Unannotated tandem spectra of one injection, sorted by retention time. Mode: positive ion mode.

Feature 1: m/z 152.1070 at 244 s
++++ above 60% of base peak: m/z 152.1067
+++ 25-60%: m/z 137.0838, 108.0806
++ 5-25%: m/z 136.0755, 110.0598, 109.0883, 94.0651
+ below 5%: m/z 111.0442, 101.9648, 92.0496, 82.0652, 69.0699, 65.0386

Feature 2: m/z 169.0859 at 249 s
++++ above 60% of base peak: m/z 169.0849, 127.0749, 111.0441
+++ 25-60%: m/z 123.0804, 109.0644, 69.0335
++ 5-25%: m/z 151.0746, 99.0802, 85.0650, 81.0697, 79.0538
+ below 5%: m/z 128.1070, 109.1012, 99.0437, 83.0492, 67.0544, 57.0761, 53.0389

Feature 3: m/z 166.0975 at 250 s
++++ above 60% of base peak: m/z 124.0866
++ 5-25%: m/z 166.0975, 83.0599
+ below 5%: m/z 152.0338, 149.0712, 148.1125, 126.9284, 125.0718, 121.9092, 101.9277, 59.0493

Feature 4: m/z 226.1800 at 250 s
++++ above 60% of base peak: m/z 226.1811, 180.1753
+++ 25-60%: m/z 163.1485, 95.0859, 83.0852, 81.0697, 69.0700, 55.0544
++ 5-25%: m/z 198.1859, 181.1588, 107.0855, 97.1010, 97.0647, 93.0699, 91.0543, 79.0547, 67.0544, 57.0700

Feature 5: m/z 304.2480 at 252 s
++++ above 60% of base peak: m/z 111.1173, 69.0699
++ 5-25%: m/z 199.1684, 55.0547, 53.0027
+ below 5%: m/z 130.0501, 91.0543, 83.0858, 71.0491, 57.0700

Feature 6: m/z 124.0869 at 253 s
++++ above 60% of base peak: m/z 124.0867
++ 5-25%: m/z 83.0606, 82.9445
+ below 5%: m/z 96.0451, 87.0610

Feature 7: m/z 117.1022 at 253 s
++++ above 60% of base peak: m/z 100.0755, 74.0964, 72.0445
+++ 25-60%: m/z 117.1026
++ 5-25%: m/z 59.0493, 54.0037, 51.0179

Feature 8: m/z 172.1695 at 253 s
++++ above 60% of base peak: m/z 172.1692
++ 5-25%: m/z 130.1585, 116.1067, 109.1014, 67.0545, 60.0448, 57.0702
+ below 5%: m/z 126.1104, 119.0854, 107.9505, 95.0855, 89.9405, 81.0702, 74.0964, 69.0693, 62.9293, 55.0542, 53.0026

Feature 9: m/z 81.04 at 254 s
++++ above 60% of base peak: m/z 54.0343
+++ 25-60%: m/z 53.9978

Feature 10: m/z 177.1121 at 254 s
++++ above 60% of base peak: m/z 103.0385
++ 5-25%: m/z 75.0443, 57.0700
+ below 5%: m/z 151.9041, 149.0229, 131.0860, 91.0543, 71.9540, 59.0493

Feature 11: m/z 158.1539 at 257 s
++++ above 60% of base peak: m/z 158.1548
+++ 25-60%: m/z 102.0910
++ 5-25%: m/z 57.0701
+ below 5%: m/z 112.1117, 100.0763, 95.0855, 76.9954, 59.0493, 58.8908, 58.0650, 53.0026

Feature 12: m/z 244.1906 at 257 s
++++ above 60% of base peak: m/z 226.1809
++ 5-25%: m/z 180.1753, 163.1485, 95.0855, 93.0699, 84.0809, 83.0858, 81.0702, 79.0544, 69.0699, 67.0544, 55.0547
+ below 5%: m/z 198.1488, 181.1588, 121.1013, 105.0702, 97.1010, 91.0543

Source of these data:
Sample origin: Homo sapiens
MS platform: Q Exactive
Preparation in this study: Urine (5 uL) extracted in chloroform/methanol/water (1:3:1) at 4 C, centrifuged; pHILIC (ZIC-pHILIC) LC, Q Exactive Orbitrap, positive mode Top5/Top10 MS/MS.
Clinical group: resistant hypertension patients
Method: pHILIC, Q Exactive, positive mode MS/MS
Smoking: NonSmoker
Material: urine
Extract: chloroform/methanol/water (1:3:1)
Dataset: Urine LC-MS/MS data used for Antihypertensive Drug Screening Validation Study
